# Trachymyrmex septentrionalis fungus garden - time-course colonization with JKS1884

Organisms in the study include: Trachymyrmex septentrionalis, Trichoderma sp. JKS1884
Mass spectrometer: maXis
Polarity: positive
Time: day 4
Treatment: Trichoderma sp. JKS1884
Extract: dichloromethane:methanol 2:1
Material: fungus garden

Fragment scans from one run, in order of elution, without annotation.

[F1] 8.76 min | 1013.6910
moz = [1013.692, 454.267, 925.607, 355.198, 1011.688, 923.592, 296.197, 885.575, 629.383, 381.247, 681.399, 440.244, 886.587, 369.211, 741.445, 926.600, 335.218, 256.128, 713.459, 455.271, 853.581, 739.474, 653.363, 270.144, 924.590, 869.579, 667.384, 757.482, 725.464, 541.339, 599.356, 573.334, 613.340, 759.466, 751.471, 317.209];
intensity = [999, 872, 696, 688, 578, 555, 532, 509, 468, 412, 407, 399, 384, 379, 327, 324, 321, 306, 304, 297, 290, 280, 271, 270, 267, 265, 234, 226, 224, 223, 219, 209, 208, 202, 195, 192];

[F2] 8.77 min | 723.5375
moz = [595.417, 723.535, 301.124, 596.422, 635.450, 483.324, 636.454, 583.418, 705.539, 197.084, 706.526, 553.407, 539.387, 554.408, 242.115, 460.368, 721.472, 341.193, 285.134, 367.275, 302.127, 229.140, 163.143, 213.073, 411.308, 295.226, 169.049, 584.433, 623.446, 255.117, 156.079, 111.050, 253.146, 303.128, 123.125, 339.252];
intensity = [999, 431, 413, 363, 319, 305, 147, 131, 124, 122, 113, 110, 103, 95, 84, 75, 75, 74, 73, 73, 70, 69, 69, 66, 66, 66, 65, 65, 64, 64, 60, 59, 58, 58, 57, 57];

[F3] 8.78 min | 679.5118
moz = [591.421, 257.101, 439.300, 679.513, 592.429, 661.503, 453.320, 197.081, 440.303, 367.282, 539.389, 184.074, 550.415, 662.505, 509.379, 593.432, 495.370, 213.074, 323.255, 198.091, 109.106, 481.344, 295.222, 340.392, 563.424, 421.220, 241.113, 467.337, 258.106, 383.243, 519.369, 339.247, 549.405, 561.416, 368.279, 281.174];
intensity = [999, 454, 388, 312, 290, 269, 167, 125, 113, 110, 104, 104, 102, 98, 95, 91, 87, 86, 84, 70, 69, 62, 57, 56, 53, 53, 50, 50, 50, 48, 47, 47, 46, 43, 41, 41];

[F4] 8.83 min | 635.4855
moz = [547.397, 395.276, 213.075, 548.402, 617.475, 635.486, 618.477, 409.295, 323.257, 396.279, 465.355, 451.339, 506.392, 495.364, 549.399, 535.393, 197.082, 437.322, 519.399, 377.192, 505.383, 279.226, 169.050, 184.073, 153.055, 295.224, 410.296, 452.345, 214.077, 339.253, 423.305, 517.391, 507.397, 154.061, 297.165, 496.366];
intensity = [999, 441, 352, 338, 257, 222, 134, 129, 95, 90, 89, 87, 85, 79, 77, 72, 63, 63, 62, 53, 52, 45, 44, 43, 42, 41, 38, 37, 35, 35, 34, 34, 33, 33, 32, 30];

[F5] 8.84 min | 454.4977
moz = [300.325, 452.516, 301.329, 282.318, 302.329, 200.239, 283.325, 283.271, 328.350];
intensity = [999, 361, 203, 63, 38, 13, 12, 11, 10];

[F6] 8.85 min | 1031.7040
moz = [1031.701, 903.583, 943.615, 589.340, 741.450, 629.364, 743.476, 901.571, 904.583, 944.620, 869.591, 739.464, 685.465, 573.330, 571.316, 755.496, 719.470, 715.442, 1029.682, 699.441, 701.494, 603.341, 557.329, 630.371, 717.457, 601.331, 627.372, 644.371, 389.233, 757.479, 883.563, 724.451, 781.489, 813.486, 559.335, 867.555];
intensity = [999, 453, 441, 404, 401, 377, 315, 306, 304, 246, 245, 244, 227, 226, 225, 220, 219, 212, 211, 209, 202, 197, 184, 182, 182, 181, 170, 168, 168, 167, 163, 160, 157, 154, 153, 151];

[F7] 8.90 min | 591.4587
moz = [503.369, 351.249, 504.374, 573.447, 591.458, 169.049, 462.365, 451.337, 407.311, 365.265, 352.252, 574.451, 333.166, 461.358, 475.372, 421.327, 295.189, 505.379, 408.316, 491.371, 393.300, 463.371, 279.231, 379.284, 366.272, 452.348, 284.334, 239.127, 340.392, 153.055, 477.354, 422.325, 207.172, 179.103, 140.047, 589.443];
intensity = [999, 470, 321, 275, 225, 190, 159, 130, 111, 106, 93, 84, 80, 70, 58, 57, 57, 55, 45, 42, 42, 39, 39, 35, 34, 29, 28, 27, 25, 23, 23, 21, 21, 21, 20, 20];

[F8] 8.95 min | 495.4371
moz = [495.437, 240.270, 212.245, 296.335, 268.294, 309.102, 109.099, 270.316, 492.540, 211.207, 336.372, 295.301, 318.790, 253.048, 184.208, 336.347, 271.142, 267.265, 273.118, 383.366, 239.233, 131.095, 181.048, 283.332, 206.197, 340.331, 271.797, 201.095, 219.099, 230.282, 159.132, 191.185, 203.175, 478.525];
intensity = [999, 234, 140, 138, 137, 97, 95, 81, 81, 72, 69, 66, 65, 64, 63, 62, 61, 60, 60, 60, 59, 57, 55, 55, 53, 53, 52, 51, 51, 51, 49, 49, 49, 49];

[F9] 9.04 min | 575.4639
moz = [575.463, 573.450, 363.173, 307.110, 137.139, 137.100, 149.141, 329.218, 135.124, 125.098, 107.090, 295.231, 326.380, 270.312, 111.087, 277.217, 364.173, 263.236, 245.110, 319.226, 531.572, 261.223, 317.197, 213.164, 175.150, 260.210, 102.135, 95.093, 285.240, 149.097, 186.143, 268.273, 325.222, 451.546, 157.089, 157.107];
intensity = [999, 91, 34, 27, 26, 25, 25, 22, 22, 21, 21, 20, 18, 18, 17, 16, 15, 15, 15, 15, 14, 13, 13, 13, 13, 12, 12, 12, 12, 11, 11, 11, 11, 11, 11, 10];

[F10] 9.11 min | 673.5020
moz = [543.361, 223.131, 544.366, 211.060, 673.499, 418.261, 431.277, 319.219, 337.273, 321.161, 502.361, 361.192, 671.492, 293.135, 389.237, 519.363, 655.489, 557.375, 317.247, 207.101, 431.243, 322.172, 446.298, 261.220, 209.115, 375.252, 337.233, 531.346, 224.127, 459.300, 432.295, 375.227, 573.485, 338.277, 131.089, 153.054];
intensity = [999, 351, 334, 315, 296, 273, 204, 194, 191, 182, 182, 180, 180, 164, 140, 127, 126, 122, 115, 113, 111, 104, 104, 104, 101, 101, 100, 97, 96, 91, 87, 86, 86, 84, 83, 82];

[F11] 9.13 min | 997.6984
moz = [909.610, 335.219, 821.514, 997.697, 910.615, 797.522, 317.208, 669.398, 597.375, 891.592, 892.598, 739.473, 757.488, 779.506, 709.425, 822.527, 645.395, 780.516, 911.628, 667.450, 181.048, 723.476, 725.495, 639.392, 445.254, 485.289, 803.513, 555.359, 627.389, 628.398, 415.247, 657.395, 685.443, 629.395, 611.387, 265.141];
intensity = [999, 663, 661, 638, 603, 423, 417, 416, 402, 352, 324, 318, 318, 315, 288, 287, 286, 274, 269, 253, 241, 236, 228, 214, 210, 209, 209, 201, 200, 198, 194, 190, 189, 189, 184, 181];

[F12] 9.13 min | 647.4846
moz = [559.396, 560.398, 407.277, 647.484, 518.392, 313.271, 211.059, 303.154, 629.470, 335.220, 247.127, 223.132, 198.050, 335.252, 209.115, 391.247, 408.279, 561.400, 317.209, 463.338, 519.393, 507.368, 630.476, 421.290, 517.384, 279.226, 259.207, 276.231, 153.055, 139.040, 281.133, 323.182, 392.252, 100.118, 531.406, 336.257];
intensity = [999, 237, 214, 178, 165, 150, 141, 123, 117, 114, 112, 110, 102, 97, 88, 75, 75, 71, 70, 66, 63, 62, 57, 50, 50, 48, 47, 44, 42, 41, 38, 37, 34, 34, 33, 33];

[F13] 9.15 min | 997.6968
moz = [909.607, 781.489, 997.696, 335.219, 782.487, 821.525, 910.618, 891.599, 869.579, 317.206, 557.344, 627.386, 911.615, 597.379, 685.454, 822.520, 669.401, 739.473, 223.131, 433.252, 533.329, 797.523, 587.396, 757.481, 447.271, 573.377, 667.454, 415.243, 851.572, 335.183, 763.478, 558.349, 485.287, 545.332, 764.491, 405.261];
intensity = [999, 802, 758, 507, 499, 495, 488, 477, 458, 442, 428, 395, 342, 336, 330, 326, 322, 319, 314, 301, 301, 295, 283, 281, 275, 274, 267, 263, 263, 262, 261, 260, 257, 251, 246, 242];

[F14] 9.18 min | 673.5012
moz = [585.411, 433.290, 544.405, 586.417, 673.504, 655.490, 209.117, 489.354, 139.040, 211.058, 391.242, 339.286, 545.415, 303.159, 420.284, 247.129, 434.298, 223.132, 335.217, 210.115, 533.378, 198.051, 109.109, 277.216, 322.174, 263.161, 361.271, 447.296, 153.056, 587.422, 656.487, 267.126, 543.382, 227.126, 335.182, 305.244];
intensity = [999, 525, 380, 371, 350, 242, 222, 217, 207, 198, 185, 182, 164, 148, 142, 141, 136, 132, 123, 105, 105, 102, 99, 97, 97, 94, 93, 90, 87, 84, 80, 80, 79, 76, 76, 75];

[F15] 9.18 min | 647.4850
moz = [519.364, 520.368, 207.100, 263.127, 559.395, 313.275, 521.367, 407.272, 647.478, 560.397, 629.473, 335.151, 518.392, 335.223, 335.252, 139.041, 198.049, 211.060, 264.127, 209.115, 391.239, 259.205, 508.386, 507.363, 247.133, 208.099, 408.278, 277.220, 303.164, 449.320, 463.341, 645.508, 351.247, 421.292, 223.135, 447.272];
intensity = [999, 295, 131, 112, 99, 83, 79, 76, 65, 64, 59, 46, 44, 41, 39, 36, 33, 31, 30, 29, 28, 28, 26, 24, 23, 22, 22, 21, 20, 19, 18, 18, 17, 15, 15, 15];

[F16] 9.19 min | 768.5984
moz = [474.378, 734.594, 750.588, 236.150, 475.380, 751.593, 735.598, 456.366, 512.359, 680.510, 184.074, 494.346, 528.386, 639.502, 768.597, 732.576, 752.596, 681.515, 144.105, 496.365, 457.373, 513.360, 736.597, 237.151, 476.384, 542.406, 218.141, 652.517, 260.151, 733.584, 162.113, 200.130, 332.172, 584.458, 412.267, 638.492];
intensity = [999, 538, 494, 471, 270, 255, 228, 159, 158, 132, 112, 98, 93, 79, 77, 71, 68, 68, 68, 62, 55, 54, 54, 54, 49, 44, 44, 43, 41, 41, 40, 36, 36, 35, 34, 33];

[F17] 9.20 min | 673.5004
moz = [545.380, 585.408, 546.379, 673.503, 433.288, 207.099, 544.414, 263.127, 586.410, 223.132, 209.116, 533.388, 391.242, 335.184, 335.212, 361.272, 109.104, 475.335, 490.354, 125.100, 543.368, 655.487, 122.111, 339.293, 489.355, 573.483, 392.240, 337.265, 267.120, 263.162, 336.221, 139.041, 305.246, 322.175, 420.279, 373.237];
intensity = [999, 355, 338, 258, 252, 220, 144, 140, 135, 109, 105, 97, 92, 91, 90, 89, 87, 84, 83, 82, 81, 78, 76, 73, 71, 69, 68, 65, 64, 64, 63, 62, 61, 61, 61, 60];

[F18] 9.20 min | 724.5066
moz = [661.440, 623.383, 605.374, 679.453, 511.257, 567.322, 549.314, 337.275, 606.384, 206.191, 551.322, 624.387, 662.436, 495.262, 568.325, 680.476, 680.453, 439.198, 607.385, 493.246, 550.332, 552.317, 512.261, 585.343, 501.348, 135.121, 722.585, 569.336, 111.124, 163.153, 234.221, 432.340, 496.272, 663.442, 194.103, 354.413];
intensity = [999, 897, 848, 796, 734, 659, 659, 406, 397, 360, 354, 331, 323, 272, 263, 247, 242, 189, 179, 157, 123, 120, 108, 106, 104, 101, 101, 100, 94, 92, 86, 82, 80, 80, 77, 77];

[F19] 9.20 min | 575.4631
moz = [575.462, 326.381, 319.225, 105.080, 264.271, 270.311, 573.434, 274.252, 326.349, 317.207, 282.280, 247.168, 103.057, 95.092, 161.132, 572.459, 216.111, 179.148, 573.477, 203.178, 109.111, 132.095, 111.119, 191.118, 290.241, 284.287, 302.249, 249.114, 304.289, 501.304, 283.286, 147.109, 368.399, 331.237, 314.120, 418.268];
intensity = [999, 95, 92, 81, 79, 67, 57, 55, 48, 46, 44, 40, 39, 38, 36, 35, 34, 33, 33, 32, 31, 31, 30, 30, 30, 30, 30, 29, 29, 29, 28, 28, 28, 27, 27, 27];

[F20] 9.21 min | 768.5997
moz = [474.378, 734.592, 750.590, 236.150, 735.599, 751.593, 475.382, 512.357, 456.367, 680.510, 528.389, 752.593, 639.513, 144.105, 184.076, 496.363, 494.347, 513.362, 681.512, 732.579, 768.600, 736.597, 542.407, 218.140, 733.581, 584.449, 237.153, 457.371, 476.381, 260.149, 638.501, 162.117, 529.397, 497.362, 412.270, 668.513];
intensity = [999, 574, 573, 559, 280, 257, 240, 228, 170, 140, 98, 96, 95, 89, 86, 79, 74, 73, 70, 69, 66, 61, 58, 51, 49, 46, 40, 40, 39, 38, 37, 35, 34, 32, 31, 29];

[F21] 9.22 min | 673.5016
moz = [545.383, 546.382, 671.385, 263.126, 207.100, 339.289, 673.505, 585.406, 433.291, 335.213, 547.384, 335.148, 445.258, 543.372, 261.216, 475.345, 208.104, 671.551, 459.267, 211.058, 391.212, 544.389, 487.309, 189.112, 109.104, 361.270, 177.058, 417.257, 313.275, 361.223, 153.052, 241.148, 184.075, 99.088, 178.058, 105.076];
intensity = [999, 277, 163, 154, 147, 76, 68, 45, 44, 41, 31, 30, 29, 28, 28, 28, 27, 26, 26, 25, 25, 24, 24, 23, 23, 23, 22, 19, 19, 18, 18, 18, 18, 18, 17, 17];

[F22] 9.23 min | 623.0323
moz = [540.005, 623.033, 477.988, 558.016, 393.969, 475.992, 455.986, 413.976, 620.709, 415.971, 331.954, 541.011, 351.957, 289.941, 291.937, 329.958, 287.947, 311.948, 478.987, 373.964, 457.987, 353.955, 269.937, 352.946, 290.929, 395.967, 245.936, 309.951, 621.412, 332.942, 292.922, 125.994];
intensity = [999, 807, 411, 340, 259, 228, 196, 177, 177, 138, 111, 110, 95, 85, 71, 69, 62, 56, 55, 53, 52, 50, 48, 46, 44, 44, 42, 37, 35, 33, 32, 32];

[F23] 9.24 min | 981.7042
moz = [893.612, 981.709, 894.619, 741.489, 781.528, 875.614, 876.608, 669.464, 805.518, 780.583, 853.584, 723.481, 557.377, 782.543, 651.462, 685.462, 335.223, 576.364, 560.373, 753.509, 742.482, 764.515, 753.481, 963.681, 319.225, 529.347, 797.553, 641.405, 895.610, 724.499, 433.255, 519.293, 503.330, 740.521, 590.383, 597.371];
intensity = [999, 833, 385, 363, 360, 295, 280, 276, 233, 225, 222, 217, 215, 207, 190, 185, 182, 180, 178, 177, 169, 164, 163, 163, 162, 162, 161, 157, 155, 152, 149, 142, 132, 132, 131, 131];

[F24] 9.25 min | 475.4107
moz = [475.412, 215.176, 473.391, 95.095, 100.120, 197.164, 291.228, 181.094, 417.239, 118.130, 124.032, 233.136, 193.092, 214.155, 270.133, 164.153, 393.177];
intensity = [999, 183, 87, 44, 42, 42, 41, 38, 37, 34, 34, 34, 33, 32, 32, 31, 31];

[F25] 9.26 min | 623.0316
moz = [540.006, 623.031, 477.989, 558.017, 475.992, 393.971, 455.988, 620.709, 413.977, 331.953, 415.973, 541.008, 351.957, 289.945, 457.980, 373.966, 291.940, 352.948, 290.929, 287.948, 416.958, 353.958, 371.965, 395.969, 411.980, 433.978, 559.017, 269.941, 211.095, 478.998, 391.974, 245.935, 125.995, 333.946, 602.023];
intensity = [999, 889, 375, 343, 287, 242, 224, 167, 132, 130, 126, 116, 110, 106, 73, 58, 54, 48, 47, 45, 42, 41, 39, 39, 39, 38, 38, 37, 37, 35, 35, 34, 34, 32, 32];

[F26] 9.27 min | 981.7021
moz = [893.618, 765.494, 981.710, 853.590, 894.619, 741.494, 742.502, 781.525, 854.598, 701.461, 835.582, 766.508, 669.468, 875.617, 753.497, 335.217, 557.369, 683.444, 541.342, 503.311, 617.367, 685.474, 713.468, 979.691, 723.471, 317.212, 667.443, 702.462, 651.462, 601.368, 963.692, 440.247, 964.698, 751.507, 581.379, 836.581];
intensity = [999, 935, 825, 810, 680, 656, 446, 412, 412, 400, 383, 348, 344, 323, 273, 221, 221, 221, 189, 189, 186, 186, 186, 181, 180, 176, 166, 162, 161, 158, 158, 157, 153, 151, 150, 150];

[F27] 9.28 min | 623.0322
moz = [540.005, 623.033, 477.989, 558.016, 475.994, 393.971, 620.704, 455.986, 413.977, 415.973, 541.009, 331.955, 351.959, 457.982, 353.952, 211.094, 373.966, 289.946, 290.928, 395.969, 559.019, 291.937, 287.949, 309.950, 411.985, 125.996, 416.959, 311.946, 352.945, 333.953, 282.280];
intensity = [999, 910, 395, 357, 262, 245, 231, 226, 153, 146, 114, 111, 102, 85, 79, 69, 63, 60, 59, 54, 51, 51, 48, 42, 42, 40, 38, 35, 35, 33, 32];

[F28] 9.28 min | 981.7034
moz = [853.581, 981.703, 741.493, 893.609, 765.489, 701.461, 854.582, 894.610, 335.217, 713.463, 742.481, 836.566, 835.579, 895.622, 541.354, 979.688, 600.367, 685.463, 763.502, 317.209, 963.697, 892.600, 724.480, 766.495, 781.512, 964.702, 542.352, 743.492, 723.484, 855.584, 891.597, 355.197, 669.468, 373.229, 803.523, 711.453];
intensity = [999, 989, 898, 813, 718, 637, 550, 536, 383, 360, 352, 328, 318, 311, 308, 277, 260, 259, 258, 254, 253, 251, 243, 243, 233, 232, 215, 195, 192, 192, 191, 190, 190, 188, 180, 172];

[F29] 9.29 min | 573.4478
moz = [317.208, 573.447, 318.213, 299.194, 571.440, 473.354, 571.476, 109.104, 411.360, 317.146, 326.380, 195.138, 412.350, 211.150, 335.229, 121.104, 265.163, 283.266, 235.126, 295.224, 264.285, 150.143, 257.235, 156.068, 288.269, 255.218, 316.200, 354.405, 101.075, 236.140, 300.200, 179.143, 218.135, 147.121, 207.136, 176.150];
intensity = [999, 558, 272, 53, 48, 35, 32, 29, 28, 28, 28, 24, 22, 19, 19, 18, 18, 18, 17, 17, 16, 16, 16, 15, 15, 15, 15, 15, 14, 14, 14, 14, 14, 14, 14, 13];

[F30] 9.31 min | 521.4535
moz = [521.450, 268.296, 296.330, 519.444, 328.355, 270.315, 267.261, 338.370, 296.295, 212.238, 97.108, 297.336, 518.405, 182.188, 376.348, 353.403, 153.094, 281.313, 284.326, 283.322, 201.168, 131.089, 249.095, 110.063, 518.472, 179.110, 198.175, 239.235, 258.231, 501.427, 506.557, 293.175];
intensity = [999, 685, 542, 415, 341, 316, 163, 158, 131, 126, 123, 120, 117, 115, 115, 113, 110, 110, 109, 105, 102, 101, 101, 97, 97, 96, 91, 91, 91, 91, 91, 85];

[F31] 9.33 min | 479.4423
moz = [479.444, 256.297, 228.262, 284.332, 118.127, 363.361, 257.300, 116.080, 97.105, 140.155, 135.125, 393.405, 200.236, 179.108, 267.264, 95.091, 215.176, 216.173, 133.096, 98.987, 119.087, 305.319, 123.121, 178.052, 429.402, 137.098, 261.232, 319.104, 256.267, 265.211, 195.178, 111.121, 109.071, 140.050, 166.160, 200.115];
intensity = [999, 48, 45, 43, 38, 37, 35, 32, 31, 27, 26, 25, 25, 24, 24, 23, 23, 22, 22, 21, 21, 21, 21, 21, 21, 20, 20, 20, 20, 20, 19, 19, 19, 19, 19, 18];

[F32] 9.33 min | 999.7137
moz = [911.619, 999.712, 912.624, 823.534, 893.606, 335.223, 605.366, 739.477, 181.051, 433.255, 575.352, 440.253, 517.345, 445.251, 615.378, 894.610, 599.391, 281.135, 321.165, 781.480, 265.141, 309.135, 645.397, 405.255, 628.403, 913.640, 487.262, 365.220, 505.282, 561.331, 669.399, 517.285, 613.364, 727.476, 782.499, 699.483];
intensity = [999, 631, 525, 266, 266, 262, 245, 245, 237, 233, 233, 221, 219, 208, 208, 204, 191, 190, 188, 185, 179, 176, 175, 174, 165, 156, 150, 150, 148, 146, 146, 145, 145, 142, 142, 140];

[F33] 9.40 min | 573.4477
moz = [317.208, 573.447, 318.210, 283.262, 153.131, 177.127, 265.252, 270.318, 428.309, 109.109, 571.488, 407.269, 357.005, 299.193, 119.083, 225.071, 206.131, 326.370, 571.454, 137.134, 473.362, 277.220, 95.094, 177.052, 263.151, 222.185, 205.184, 334.176, 121.105, 159.124, 175.113, 570.516, 184.076, 487.291, 221.241, 195.101];
intensity = [999, 860, 234, 63, 41, 39, 37, 35, 30, 28, 28, 28, 24, 23, 22, 22, 22, 22, 22, 22, 22, 22, 21, 21, 21, 21, 19, 19, 19, 19, 18, 18, 18, 18, 18, 17];

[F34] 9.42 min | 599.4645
moz = [317.207, 599.464, 318.212, 309.277, 321.237, 499.377, 596.501, 596.646, 195.100, 123.124, 596.593, 319.216, 299.200, 597.625, 527.405, 109.108, 307.344, 217.118, 335.242, 121.107, 300.324, 313.332, 139.109, 211.153, 232.180, 305.236, 525.349, 107.091, 133.095, 217.078, 177.123, 224.072, 279.195, 489.352, 101.078, 111.122];
intensity = [999, 662, 186, 138, 92, 33, 30, 28, 26, 25, 22, 21, 21, 21, 20, 19, 18, 17, 17, 17, 17, 17, 17, 16, 16, 16, 16, 16, 16, 15, 15, 15, 15, 15, 14, 14];

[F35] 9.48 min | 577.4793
moz = [577.478, 575.457, 267.267, 319.221, 296.332, 575.413, 177.130, 324.361, 295.224, 300.331, 295.300, 320.231, 268.299, 151.115, 270.328, 189.124, 321.237, 159.121, 191.147, 207.178, 107.089, 265.252, 203.128, 324.393, 326.374, 575.329, 163.120, 263.245, 175.154, 327.385, 190.137, 362.234, 125.136, 284.334, 518.328, 195.109];
intensity = [999, 267, 95, 94, 81, 80, 65, 63, 61, 57, 56, 52, 48, 48, 45, 43, 43, 42, 40, 40, 38, 37, 35, 34, 33, 32, 31, 29, 28, 28, 27, 27, 27, 27, 27, 26];

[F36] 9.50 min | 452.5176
moz = [452.517, 300.327, 282.316, 301.327, 356.385, 284.328, 200.240, 110.103, 113.061, 201.240, 338.376, 366.410, 138.125, 310.343, 450.467, 354.399, 228.270, 368.371, 184.137, 318.777, 216.235, 450.504, 125.134, 257.302, 340.408, 170.104, 202.111, 280.215, 299.316, 311.360, 432.444, 394.442, 223.130];
intensity = [999, 257, 40, 28, 26, 17, 16, 14, 14, 13, 10, 10, 10, 10, 10, 9, 9, 8, 8, 8, 8, 8, 8, 8, 8, 7, 7, 7, 7, 7, 7, 7, 7];

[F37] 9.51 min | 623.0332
moz = [623.033, 540.005, 477.988, 558.014, 620.704, 393.970, 475.991, 413.977, 455.987, 415.970, 541.008, 331.954, 351.957, 289.939, 329.960, 125.993, 333.954, 353.957, 602.023, 391.973, 416.959, 352.940, 291.940, 373.957, 478.978, 395.970, 267.941];
intensity = [999, 933, 385, 352, 317, 283, 212, 192, 165, 143, 130, 115, 94, 72, 61, 59, 53, 51, 50, 47, 43, 42, 41, 40, 40, 38, 36];

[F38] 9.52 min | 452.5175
moz = [452.517, 300.325, 200.236, 282.318, 356.389, 215.181, 432.454, 256.301, 177.093, 109.111, 301.324, 152.115, 450.426, 283.318, 135.113, 144.178, 328.327, 409.353, 114.069, 191.188, 336.785, 340.393, 141.130, 285.322, 113.064, 352.386, 180.177, 284.335, 228.268, 329.362, 415.323];
intensity = [999, 232, 33, 30, 29, 21, 16, 15, 12, 11, 11, 10, 10, 10, 9, 9, 9, 9, 9, 9, 9, 9, 9, 9, 8, 8, 8, 8, 8, 8, 8];

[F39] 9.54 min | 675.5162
moz = [587.424, 588.435, 435.305, 335.217, 675.516, 546.427, 391.246, 341.305, 211.058, 547.420, 303.154, 198.053, 165.094, 253.107, 317.202, 223.128, 436.305, 195.137, 251.121, 263.160, 247.135, 589.439, 167.147, 545.383, 657.518, 449.320, 153.053, 356.381, 336.190, 545.422, 477.339, 139.041, 379.243, 491.364, 207.099, 535.400];
intensity = [999, 460, 414, 368, 363, 285, 231, 201, 190, 185, 181, 173, 161, 153, 152, 126, 124, 120, 119, 112, 111, 109, 108, 108, 108, 102, 101, 100, 97, 97, 96, 92, 92, 92, 89, 89];

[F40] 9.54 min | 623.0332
moz = [540.007, 623.032, 620.706, 475.992, 558.017, 477.988, 393.971, 455.984, 413.978, 415.972, 541.010, 331.957, 351.962, 457.979, 621.505, 395.963, 478.995, 439.197, 620.641, 282.280, 353.958, 269.939, 289.941, 559.023, 248.983, 333.951, 352.014, 495.269, 349.964, 229.981, 551.330, 300.287, 309.949, 371.965, 125.995, 311.949];
intensity = [999, 902, 375, 320, 316, 260, 220, 204, 154, 146, 129, 106, 104, 90, 86, 71, 69, 68, 66, 66, 64, 53, 53, 52, 45, 45, 44, 43, 42, 41, 38, 37, 37, 35, 34, 34];
